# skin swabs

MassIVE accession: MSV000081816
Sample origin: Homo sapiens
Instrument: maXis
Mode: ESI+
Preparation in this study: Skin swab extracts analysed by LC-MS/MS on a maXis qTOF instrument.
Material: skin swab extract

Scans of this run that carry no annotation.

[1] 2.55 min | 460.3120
++++ [above 50% of base peak]:
460.310
++ [5-20%]:
415.252 / 133.088 / 442.270 / 443.267 / 416.258 / 248.152
+ [below 5%]:
397.255 / 413.254 / 442.320 / 148.071 / 204.126 / 101.062 / 90.068 / 366.178 / 136.080 / 173.071 / 220.153 / 371.249 / 414.263 / 417.269 / 445.291

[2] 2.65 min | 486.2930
++++ [above 50% of base peak]:
486.294 / 292.176
+++ [20-50%]:
248.148 / 204.125 / 283.112 / 484.281 / 470.271 / 220.154 / 114.090 / 132.102 / 337.208 / 217.084 / 175.117 / 276.136
++ [5-20%]:
458.281 / 201.083 / 141.075 / 213.078 / 264.009 / 296.119 / 441.282 / 287.960

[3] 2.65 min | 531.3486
++++ [above 50% of base peak]:
486.291 / 516.305
+++ [20-50%]:
322.186 / 292.171 / 517.299 / 527.552 / 234.137 / 296.143 / 399.674 / 528.497 / 460.778 / 133.057 / 158.080 / 228.112 / 248.146
++ [5-20%]:
134.064 / 514.267 / 355.226 / 393.097 / 221.135 / 129.102 / 380.233

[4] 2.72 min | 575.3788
++++ [above 50% of base peak]:
530.315
+++ [20-50%]:
292.174 / 336.203 / 531.327
++ [5-20%]:
204.124 / 380.229 / 560.329 / 322.192 / 248.146 / 160.100 / 532.315 / 366.209 / 503.315 / 424.261 / 264.180 / 502.321
+ [below 5%]:
381.225 / 220.154 / 420.503 / 495.225 / 513.307 / 573.292

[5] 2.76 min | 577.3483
++++ [above 50% of base peak]:
553.215 / 558.309 / 376.176 / 491.963 / 211.105 / 91.054 / 201.130 / 327.338 / 206.136 / 227.118 / 491.777 / 74.936 / 512.497 / 251.152 / 301.175 / 217.168 / 574.349 / 380.244 / 558.255 / 177.109 / 380.207 / 575.272

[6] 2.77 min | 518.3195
++++ [above 50% of base peak]:
503.304
++ [5-20%]:
133.085 / 177.112 / 89.061 / 504.316 / 175.096
+ [below 5%]:
500.296 / 459.274 / 221.136 / 518.317 / 442.166

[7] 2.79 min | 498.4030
++++ [above 50% of base peak]:
453.341
+++ [20-50%]:
454.345
++ [5-20%]:
435.332 / 322.249 / 209.165
+ [below 5%]:
455.351 / 226.189

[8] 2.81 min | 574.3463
++++ [above 50% of base peak]:
574.342 / 336.204
+++ [20-50%]:
292.174 / 380.219 / 337.201
++ [5-20%]:
558.311 / 562.548 / 547.340 / 530.314 / 204.125 / 276.149 / 160.099 / 248.148 / 232.118 / 380.188 / 500.774 / 453.189 / 129.099 / 280.913 / 424.253 / 337.018 / 373.132

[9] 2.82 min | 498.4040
++++ [above 50% of base peak]:
453.345
+++ [20-50%]:
454.349
++ [5-20%]:
322.249 / 435.351 / 114.098 / 488.387 / 102.080 / 295.140 / 207.071 / 213.162 / 312.134 / 201.132 / 204.032 / 496.293 / 133.057
+ [below 5%]:
228.160 / 302.186 / 209.167 / 455.349 / 391.219 / 204.146 / 399.101

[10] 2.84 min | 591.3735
++++ [above 50% of base peak]:
574.345
+++ [20-50%]:
380.226 / 336.203 / 575.358
++ [5-20%]:
546.341 / 588.324 / 248.147 / 306.193 / 218.118 / 337.209 / 543.960 / 218.144 / 520.812 / 339.212 / 307.196 / 174.109 / 427.176 / 547.351 / 572.345 / 308.208 / 459.252 / 537.221

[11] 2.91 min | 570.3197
++++ [above 50% of base peak]:
570.312
++ [5-20%]:
102.057 / 567.356 / 530.061 / 567.237 / 105.068 / 456.303 / 255.111 / 386.170 / 453.341 / 441.067 / 305.925 / 172.038 / 278.164 / 473.256 / 482.288 / 567.295 / 207.085 / 370.040 / 133.070 / 556.177 / 240.132

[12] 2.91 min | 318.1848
++++ [above 50% of base peak]:
301.153 / 159.092 / 130.067 / 318.187
+++ [20-50%]:
177.113 / 274.074 / 302.153 / 199.129 / 113.103 / 277.133
++ [5-20%]:
170.058 / 271.299 / 274.191 / 221.064 / 227.153 / 86.061 / 316.363 / 223.749 / 216.118

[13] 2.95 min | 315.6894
++++ [above 50% of base peak]:
89.061
+++ [20-50%]:
233.072 / 293.146 / 188.102 / 236.136 / 133.084 / 90.064 / 307.184 / 178.114 / 210.112
++ [5-20%]:
281.088 / 218.147 / 112.074 / 271.134 / 175.094 / 259.087 / 283.180 / 177.117 / 294.018 / 235.170 / 235.866 / 100.119

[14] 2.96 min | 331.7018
++++ [above 50% of base peak]:
292.180 / 204.120 / 89.065 / 293.180
+++ [20-50%]:
191.119 / 291.174 / 264.182 / 314.205 / 133.088 / 149.058 / 316.179 / 295.895 / 150.062 / 205.120 / 316.689 / 274.166 / 160.100 / 330.162 / 192.848 / 181.086
++ [5-20%]:
179.107 / 313.776

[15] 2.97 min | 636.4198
++++ [above 50% of base peak]:
636.414
++ [5-20%]:
591.360 / 133.086
+ [below 5%]:
618.350 / 634.412 / 164.920 / 314.162 / 353.211 / 159.098 / 634.314 / 309.189 / 380.221 / 634.744 / 629.320 / 169.097 / 182.071 / 358.181 / 593.393 / 221.132 / 299.188 / 358.210 / 134.088

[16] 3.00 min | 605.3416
++++ [above 50% of base peak]:
605.333 / 591.363
+++ [20-50%]:
385.228 / 459.996 / 587.314 / 103.048 / 268.147 / 429.218 / 422.211 / 535.293 / 529.786 / 592.808 / 291.160 / 213.087 / 580.303 / 340.208 / 428.684 / 547.313 / 267.107 / 457.264 / 89.060 / 202.114

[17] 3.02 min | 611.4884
++++ [above 50% of base peak]:
566.425
++ [5-20%]:
567.427 / 548.413 / 548.506 / 568.441 / 226.191 / 209.160 / 207.117 / 609.346 / 227.172 / 204.096 / 210.169 / 535.918 / 268.094 / 340.262 / 431.130 / 435.357 / 173.058 / 341.249 / 435.325 / 215.134 / 252.113

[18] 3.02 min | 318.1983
++++ [above 50% of base peak]:
133.086 / 89.062
+++ [20-50%]:
177.109 / 199.128 / 159.098 / 124.081
++ [5-20%]:
155.096 / 102.072 / 117.092 / 226.143 / 300.065 / 151.104 / 193.051 / 221.140 / 253.048 / 301.149 / 265.176 / 269.103 / 309.185 / 107.089 / 239.139 / 299.203

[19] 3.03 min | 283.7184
++++ [above 50% of base peak]:
96.082 / 97.063 / 209.161 / 229.221 / 111.120 / 114.091 / 113.111 / 248.250 / 227.173 / 283.719 / 269.141 / 231.137 / 261.848 / 173.103 / 237.152 / 265.237 / 228.155 / 247.005
+++ [20-50%]:
233.034

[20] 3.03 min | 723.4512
++++ [above 50% of base peak]:
706.425
+++ [20-50%]:
424.255 / 468.279 / 707.424 / 248.151 / 380.226
++ [5-20%]:
336.205 / 685.402 / 676.407 / 512.312 / 708.420 / 678.420 / 453.745 / 557.322 / 350.218 / 235.111 / 93.063 / 646.557 / 687.749 / 542.330 / 439.264 / 323.132

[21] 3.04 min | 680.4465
++++ [above 50% of base peak]:
680.444
++ [5-20%]:
133.087 / 673.202 / 678.832 / 626.597 / 451.890 / 141.068 / 636.387 / 677.540 / 567.345 / 657.349 / 178.115 / 328.123 / 163.074 / 606.122 / 313.917 / 200.103 / 358.185 / 365.141
+ [below 5%]:
181.060 / 443.172 / 486.237

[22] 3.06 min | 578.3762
++++ [above 50% of base peak]:
578.381 / 561.347
+++ [20-50%]:
562.412 / 141.092 / 155.122 / 210.041 / 462.227 / 538.769 / 199.070 / 131.059 / 325.154 / 133.096 / 363.027 / 576.418 / 302.134 / 384.157 / 511.181 / 523.361 / 481.231 / 169.063 / 330.135 / 523.861

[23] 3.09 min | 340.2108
++++ [above 50% of base peak]:
133.087 / 89.062
+++ [20-50%]:
177.115 / 155.105
++ [5-20%]:
199.120 / 221.140 / 338.122 / 294.081 / 296.180 / 179.129 / 293.191 / 219.122 / 307.176 / 130.084 / 161.117 / 259.057 / 103.028 / 327.196 / 240.997 / 91.073 / 309.203 / 245.185

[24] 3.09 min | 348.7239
++++ [above 50% of base peak]:
133.084 / 177.112 / 89.060
+++ [20-50%]:
296.035 / 102.070
++ [5-20%]:
134.089 / 243.145 / 330.219 / 90.068 / 195.126 / 311.211 / 190.117 / 318.693 / 254.145 / 155.099 / 243.113 / 329.173 / 309.188 / 222.150 / 306.173 / 176.127 / 306.199

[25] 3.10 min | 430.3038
++++ [above 50% of base peak]:
228.118 / 413.278
+++ [20-50%]:
414.281 / 430.306 / 355.235 / 316.926 / 129.092 / 250.167 / 428.290 / 171.043 / 177.115 / 131.071 / 233.139
++ [5-20%]:
111.078 / 379.058 / 186.035 / 346.186 / 212.094 / 133.087 / 259.112 / 383.221 / 255.127

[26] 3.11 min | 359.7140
++++ [above 50% of base peak]:
177.109 / 232.133 / 351.201 / 217.108 / 237.152 / 254.139 / 271.126 / 341.705 / 188.102 / 164.921 / 221.137 / 314.180 / 315.223
+++ [20-50%]:
301.121 / 323.154 / 351.706 / 178.110 / 267.177 / 343.168 / 133.084
++ [5-20%]:
277.131 / 133.850

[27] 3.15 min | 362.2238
++++ [above 50% of base peak]:
133.085 / 177.112
+++ [20-50%]:
193.052 / 124.087 / 102.068 / 89.061 / 362.227 / 194.056 / 265.163
++ [5-20%]:
199.119 / 221.142 / 147.068 / 199.053 / 190.125 / 326.285 / 343.133 / 243.153 / 155.100 / 352.188 / 150.127 / 350.224 / 210.143

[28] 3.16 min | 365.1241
++++ [above 50% of base peak]:
365.124
+++ [20-50%]:
131.071 / 135.094
++ [5-20%]:
177.111 / 133.088 / 134.094 / 261.148 / 255.135 / 303.136 / 222.114 / 251.985 / 82.956 / 243.139 / 301.195 / 87.044 / 363.171 / 283.181 / 347.161 / 189.100 / 349.211 / 307.154
+ [below 5%]:
305.110

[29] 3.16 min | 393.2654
++++ [above 50% of base peak]:
133.093 / 383.737 / 229.083 / 328.189 / 348.216 / 87.046 / 391.208 / 391.241 / 316.155
+++ [20-50%]:
351.119 / 215.150 / 134.091 / 205.078 / 231.187 / 245.095 / 352.183 / 351.175 / 221.137 / 263.162 / 175.100
++ [5-20%]:
113.059 / 307.039

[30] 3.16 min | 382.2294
++++ [above 50% of base peak]:
89.063 / 133.090 / 373.722 / 329.182 / 107.083 / 145.079 / 217.127
+++ [20-50%]:
175.095 / 177.107 / 197.116 / 306.818 / 342.655 / 374.714 / 218.135 / 261.184 / 265.159 / 346.878 / 354.193 / 283.178 / 339.136 / 338.002 / 368.096

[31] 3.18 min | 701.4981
++++ [above 50% of base peak]:
701.489
+++ [20-50%]:
698.737 / 319.192 / 680.269 / 115.072 / 697.857 / 532.233 / 698.675 / 230.086 / 171.115 / 251.120 / 317.074 / 238.121 / 466.220 / 191.111 / 127.033 / 298.162 / 473.291 / 576.061 / 699.332 / 306.175 / 257.947

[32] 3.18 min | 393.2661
++++ [above 50% of base peak]:
391.699 / 89.064
+++ [20-50%]:
265.166 / 290.076 / 133.087 / 380.900 / 284.005 / 207.125 / 102.070 / 228.116 / 286.991 / 191.094 / 175.101 / 284.060 / 391.008
++ [5-20%]:
309.182 / 245.084 / 279.093 / 365.865 / 243.153 / 327.165

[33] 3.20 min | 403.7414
++++ [above 50% of base peak]:
177.110 / 133.089 / 395.727 / 221.142 / 384.242
+++ [20-50%]:
395.233 / 232.129 / 89.060 / 233.077 / 107.071 / 91.047 / 134.093 / 188.099 / 396.229 / 350.220 / 392.749 / 266.168 / 151.091 / 371.236 / 166.092 / 306.189 / 243.149

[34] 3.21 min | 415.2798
++++ [above 50% of base peak]:
177.108 / 133.089
+++ [20-50%]:
151.094 / 166.121 / 355.012 / 237.967 / 166.964 / 413.385 / 265.143 / 228.120 / 119.002 / 131.047 / 175.098 / 283.128 / 284.195 / 413.145 / 236.147 / 408.234 / 399.105 / 357.879 / 323.229 / 386.249

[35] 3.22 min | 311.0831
++++ [above 50% of base peak]:
311.083
+++ [20-50%]:
218.024
++ [5-20%]:
189.072 / 262.152 / 264.989 / 253.270 / 170.058 / 157.101 / 203.105 / 276.136
+ [below 5%]:
289.032 / 143.108 / 229.157 / 309.209 / 141.166 / 191.103 / 133.088 / 183.208 / 211.066 / 231.085 / 200.008 / 237.043

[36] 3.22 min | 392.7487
++++ [above 50% of base peak]:
133.085 / 89.061
+++ [20-50%]:
103.039 / 177.110
++ [5-20%]:
122.053 / 391.222 / 208.118 / 311.172 / 364.208 / 239.145 / 327.213 / 353.088 / 210.112 / 352.198 / 384.235 / 257.242 / 331.169 / 310.191 / 325.235 / 238.156 / 96.053 / 265.157

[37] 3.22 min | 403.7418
++++ [above 50% of base peak]:
133.085 / 89.059
+++ [20-50%]:
393.757 / 395.228 / 384.740 / 303.156 / 210.116 / 276.143 / 369.189 / 391.151 / 363.156
++ [5-20%]:
229.123 / 130.092 / 237.844 / 371.166 / 131.073 / 374.073 / 386.131 / 221.138 / 308.189 / 331.173 / 193.051

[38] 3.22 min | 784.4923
++++ [above 50% of base peak]:
784.499 / 133.085
+++ [20-50%]:
767.477
++ [5-20%]:
459.284 / 265.161 / 737.028 / 774.801 / 139.045 / 259.144 / 356.217 / 700.110 / 351.137 / 175.100 / 693.331 / 240.172 / 739.048 / 376.161 / 130.085 / 462.250 / 580.827 / 134.065 / 177.111

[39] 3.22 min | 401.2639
++++ [above 50% of base peak]:
133.086 / 147.102 / 89.063 / 383.266 / 384.253
+++ [20-50%]:
353.217 / 173.079 / 362.212 / 95.052 / 266.167 / 247.134 / 177.114 / 134.078 / 267.180 / 307.205 / 298.218 / 325.243 / 340.158 / 345.012 / 191.125 / 135.105 / 349.200

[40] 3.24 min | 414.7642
++++ [above 50% of base peak]:
133.089 / 413.209
+++ [20-50%]:
265.162 / 134.092 / 177.112 / 89.061 / 136.063
++ [5-20%]:
130.091 / 308.873 / 293.135 / 177.075 / 222.142 / 406.246 / 397.242 / 219.115 / 343.868 / 351.230 / 103.044 / 196.127 / 309.201 / 155.101 / 179.209

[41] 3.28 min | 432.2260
++++ [above 50% of base peak]:
228.120 / 177.116
+++ [20-50%]:
204.069 / 424.236 / 195.116 / 283.165 / 133.086 / 103.013 / 131.067 / 375.237 / 239.110 / 89.060 / 430.160 / 147.062 / 235.132 / 353.130 / 430.373 / 209.106 / 412.798
++ [5-20%]:
191.090 / 355.953 / 270.196

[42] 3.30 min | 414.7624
++++ [above 50% of base peak]:
133.085
+++ [20-50%]:
103.039 / 147.100 / 397.237 / 327.011
++ [5-20%]:
193.129 / 227.109 / 129.101 / 398.243 / 189.096 / 266.165 / 371.185 / 192.099 / 215.112 / 177.146 / 349.191 / 381.250 / 295.192 / 209.081 / 279.129 / 263.147 / 380.056

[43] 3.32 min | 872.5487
++++ [above 50% of base peak]:
872.546
+++ [20-50%]:
575.824 / 842.470 / 711.876 / 121.084 / 250.043 / 115.071 / 492.856
++ [5-20%]:
682.372 / 709.304 / 717.614 / 647.049 / 120.082 / 385.175 / 317.182 / 559.763 / 89.060 / 206.102 / 119.087 / 767.309 / 218.093 / 567.034

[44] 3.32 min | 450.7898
++++ [above 50% of base peak]:
449.270
+++ [20-50%]:
193.047
++ [5-20%]:
431.189 / 178.112 / 233.076 / 432.205 / 298.161 / 443.312 / 449.221 / 354.230 / 105.037 / 211.070 / 325.119 / 414.764 / 360.022 / 114.065 / 448.251 / 413.239 / 131.082 / 182.041 / 283.098 / 198.101

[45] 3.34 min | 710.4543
++++ [above 50% of base peak]:
710.447
+++ [20-50%]:
133.086 / 466.714 / 201.114 / 395.873 / 165.100 / 137.059
++ [5-20%]:
410.205 / 249.109 / 642.332 / 623.060 / 659.385 / 507.725 / 103.079 / 275.019 / 659.958 / 683.899 / 89.057 / 425.201 / 581.972 / 361.143 / 468.081

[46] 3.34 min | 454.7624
++++ [above 50% of base peak]:
453.172
++ [5-20%]:
133.089 / 446.257 / 89.060 / 265.210 / 120.074 / 435.255 / 175.091 / 349.182 / 447.244 / 114.094 / 117.050 / 177.106 / 302.054 / 406.252 / 161.081 / 191.089 / 87.046 / 178.113 / 447.760
+ [below 5%]:
394.818 / 204.031

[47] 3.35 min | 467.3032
++++ [above 50% of base peak]:
133.086 / 458.787 / 89.062 / 459.286 / 177.114
+++ [20-50%]:
450.279 / 221.139 / 467.306 / 459.797
++ [5-20%]:
254.151 / 461.260 / 90.065 / 210.119 / 175.100 / 265.167 / 309.197 / 461.764 / 239.145 / 450.788 / 451.278 / 252.153 / 188.111

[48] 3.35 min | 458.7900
++++ [above 50% of base peak]:
133.087 / 89.059 / 177.114
+++ [20-50%]:
221.138 / 87.046 / 254.141
++ [5-20%]:
175.099 / 221.115 / 457.235 / 371.241 / 243.145 / 177.199 / 187.106 / 131.069 / 353.226 / 155.085 / 441.267 / 428.259 / 455.030 / 423.215 / 232.124 / 219.192

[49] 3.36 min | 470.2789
++++ [above 50% of base peak]:
133.087 / 89.061 / 177.110
+++ [20-50%]:
461.272 / 221.137 / 468.309 / 450.293 / 182.154 / 230.053 / 327.195 / 347.157 / 278.930 / 461.853 / 233.139 / 354.210 / 219.161 / 199.100 / 199.181 / 210.145 / 147.105 / 219.102 / 228.122

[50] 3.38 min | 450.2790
++++ [above 50% of base peak]:
133.090 / 450.275
+++ [20-50%]:
177.111 / 447.269 / 284.998 / 448.252 / 155.099 / 317.896 / 89.059 / 85.097 / 423.776 / 443.763 / 243.100 / 414.135 / 281.081 / 325.140 / 396.891
++ [5-20%]:
266.138 / 359.995 / 160.099 / 447.122 / 332.953

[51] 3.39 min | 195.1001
++++ [above 50% of base peak]:
195.100
+++ [20-50%]:
154.971
++ [5-20%]:
134.084

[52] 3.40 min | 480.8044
++++ [above 50% of base peak]:
133.087 / 89.061
+++ [20-50%]:
221.145 / 177.116 / 397.250 / 472.302 / 479.241 / 353.220
++ [5-20%]:
398.239 / 265.194 / 188.101 / 473.286 / 287.684 / 317.700 / 131.073 / 118.100 / 305.169 / 371.188 / 195.121 / 175.097 / 134.091 / 178.116

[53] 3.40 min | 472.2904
++++ [above 50% of base peak]:
133.089 / 89.062
+++ [20-50%]:
221.135 / 87.046 / 117.091 / 178.113 / 219.126 / 208.137
++ [5-20%]:
193.052 / 91.079 / 436.083 / 199.121 / 185.099 / 147.097 / 454.044 / 437.176 / 397.241 / 228.113 / 155.102 / 220.160 / 177.111 / 161.118

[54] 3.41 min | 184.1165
++++ [above 50% of base peak]:
141.961 / 143.087 / 161.101
+++ [20-50%]:
159.973 / 156.138 / 143.958 / 165.089 / 125.074 / 81.071 / 139.995 / 160.959
++ [5-20%]:
115.059 / 184.114
+ [below 5%]:
127.096

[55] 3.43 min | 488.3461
++++ [above 50% of base peak]:
103.039 / 133.085 / 488.339 / 486.228 / 471.314
+++ [20-50%]:
472.322 / 89.061 / 177.114 / 147.066 / 155.098 / 179.112 / 369.248 / 243.150 / 458.761 / 164.934 / 392.768 / 486.336 / 249.164 / 475.209 / 480.804
++ [5-20%]:
235.144 / 104.954

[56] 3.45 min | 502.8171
++++ [above 50% of base peak]:
133.086 / 177.111 / 89.062
+++ [20-50%]:
472.739 / 485.293 / 494.802 / 193.067 / 210.124 / 157.079 / 287.026 / 333.061 / 190.116 / 188.131 / 252.167 / 458.175 / 149.022 / 113.060 / 221.136 / 459.285
++ [5-20%]:
147.066 / 164.922 / 237.069

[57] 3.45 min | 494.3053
++++ [above 50% of base peak]:
133.086 / 89.065 / 177.112
+++ [20-50%]:
369.153 / 325.131 / 90.066 / 309.158 / 229.119 / 327.232 / 88.049 / 487.793 / 138.908 / 199.126 / 400.702 / 239.156 / 203.130 / 193.047 / 103.077 / 275.215 / 89.039 / 492.277 / 296.871

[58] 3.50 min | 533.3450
++++ [above 50% of base peak]:
519.248 / 524.825 / 177.111 / 193.055 / 533.352 / 237.075 / 525.323 / 516.347
+++ [20-50%]:
178.119 / 133.079 / 89.062 / 515.341 / 527.313 / 281.104 / 516.309 / 239.119 / 161.125 / 513.246 / 221.155 / 144.074 / 245.089 / 100.106

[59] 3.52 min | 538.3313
++++ [above 50% of base peak]:
177.117 / 133.092
+++ [20-50%]:
89.062 / 155.097 / 243.150 / 175.092 / 337.115 / 485.317 / 535.350 / 133.122 / 265.158 / 193.053 / 430.364 / 147.099 / 415.240
++ [5-20%]:
390.743 / 265.191 / 353.218 / 531.819 / 309.204 / 267.007 / 219.123

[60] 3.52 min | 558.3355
++++ [above 50% of base peak]:
133.085 / 177.112
+++ [20-50%]:
89.060 / 546.853 / 555.359 / 558.339 / 547.828 / 166.088 / 232.137 / 219.120 / 221.135 / 117.098 / 353.217 / 228.125
++ [5-20%]:
549.323 / 527.299 / 556.210 / 346.200 / 550.321 / 550.812 / 349.190 / 102.068

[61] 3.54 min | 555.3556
++++ [above 50% of base peak]:
103.043 / 177.111 / 133.092 / 89.065 / 324.703 / 385.212
+++ [20-50%]:
87.042 / 133.127 / 358.976 / 532.005 / 540.173 / 181.098 / 117.094 / 323.182 / 303.156 / 415.312 / 449.094 / 103.075 / 333.203 / 251.152 / 103.098 / 487.789

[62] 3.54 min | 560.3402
++++ [above 50% of base peak]:
177.111
+++ [20-50%]:
133.087 / 221.141 / 237.083 / 89.063 / 243.150
++ [5-20%]:
263.151 / 223.145 / 124.087 / 397.749 / 541.371 / 552.979 / 215.142 / 542.221 / 338.111 / 438.676 / 553.824 / 454.993 / 125.082 / 117.083 / 232.128 / 557.257

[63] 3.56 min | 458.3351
++++ [above 50% of base peak]:
458.330 / 441.305
+++ [20-50%]:
103.079 / 161.118 / 442.317 / 295.092 / 421.272 / 192.000 / 256.142 / 279.155 / 264.190 / 456.323 / 420.139
++ [5-20%]:
411.961 / 449.299 / 365.248 / 162.121 / 217.140 / 322.145 / 265.162 / 147.105 / 233.180
